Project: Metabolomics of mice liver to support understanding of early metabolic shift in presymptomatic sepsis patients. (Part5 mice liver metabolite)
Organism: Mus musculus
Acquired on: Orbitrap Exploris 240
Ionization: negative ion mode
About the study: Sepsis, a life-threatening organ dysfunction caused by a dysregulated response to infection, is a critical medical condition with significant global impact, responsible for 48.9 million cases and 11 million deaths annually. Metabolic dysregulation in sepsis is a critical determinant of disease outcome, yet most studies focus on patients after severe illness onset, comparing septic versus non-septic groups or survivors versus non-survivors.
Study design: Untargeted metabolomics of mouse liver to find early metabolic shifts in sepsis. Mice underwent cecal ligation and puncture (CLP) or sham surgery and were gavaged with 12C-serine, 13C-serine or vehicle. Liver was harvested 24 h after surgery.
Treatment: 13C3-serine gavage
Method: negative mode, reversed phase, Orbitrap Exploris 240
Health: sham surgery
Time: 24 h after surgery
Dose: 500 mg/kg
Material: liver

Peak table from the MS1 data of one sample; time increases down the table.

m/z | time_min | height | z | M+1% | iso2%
205.840 | 4.59 | 1.7e5 | - | - | -
163.847 | 4.59 | 7.3e4 | - | - | -
219.862 | 4.59 | 7.0e4 | - | - | -
161.850 | 4.59 | 6.6e4 | - | - | -
123.878 | 4.59 | 5.0e4 | - | - | -
258.146 | 4.60 | 2.0e5 | - | - | -
308.125 | 4.60 | 1.2e5 | - | - | -
295.094 | 4.60 | 8.2e4 | - | - | -
111.020 | 4.61 | 1.2e5 | - | - | -
383.990 | 4.61 | 1.1e5 | - | - | -
281.114 | 4.61 | 9.5e4 | - | - | -
407.898 | 4.61 | 8.5e4 | - | - | -
110.025 | 4.61 | 6.7e4 | - | - | -
455.972 | 4.61 | 6.4e4 | - | - | -
400.962 | 4.61 | 6.3e4 | - | - | -
445.944 | 4.61 | 6.2e4 | - | - | -
442.912 | 4.61 | 5.2e4 | - | - | -
490.918 | 4.61 | 5.1e4 | - | - | -
187.109 | 4.61 | 3.6e4 | - | - | -
359.031 | 4.62 | 2.6e5 | - | - | -
540.044 | 4.62 | 2.5e5 | - | - | -
200.056 | 4.62 | 2.4e5 | - | - | -
576.020 | 4.62 | 2.0e5 | 1 | 41 | -
246.072 | 4.62 | 1.8e5 | - | - | -
407.052 | 4.62 | 1.8e5 | 1 | 16 | -
488.917 | 4.62 | 1.5e5 | - | - | -
136.863 | 4.62 | 1.4e5 | - | - | -
390.933 | 4.62 | 1.2e5 | - | - | -
371.920 | 4.62 | 1.1e5 | - | - | -
282.049 | 4.62 | 9.5e4 | - | - | -
332.959 | 4.62 | 8.3e4 | - | - | -
365.932 | 4.62 | 8.1e4 | 1 | 16 | -
331.036 | 4.62 | 8.0e4 | - | - | -
385.989 | 4.62 | 8.0e4 | - | - | -
375.961 | 4.62 | 7.2e4 | - | - | -
487.909 | 4.62 | 6.7e4 | - | - | -
247.076 | 4.62 | 6.7e4 | - | - | -
437.967 | 4.62 | 6.1e4 | - | - | -
427.939 | 4.62 | 4.8e4 | - | - | -
390.994 | 4.62 | 4.3e4 | - | - | -
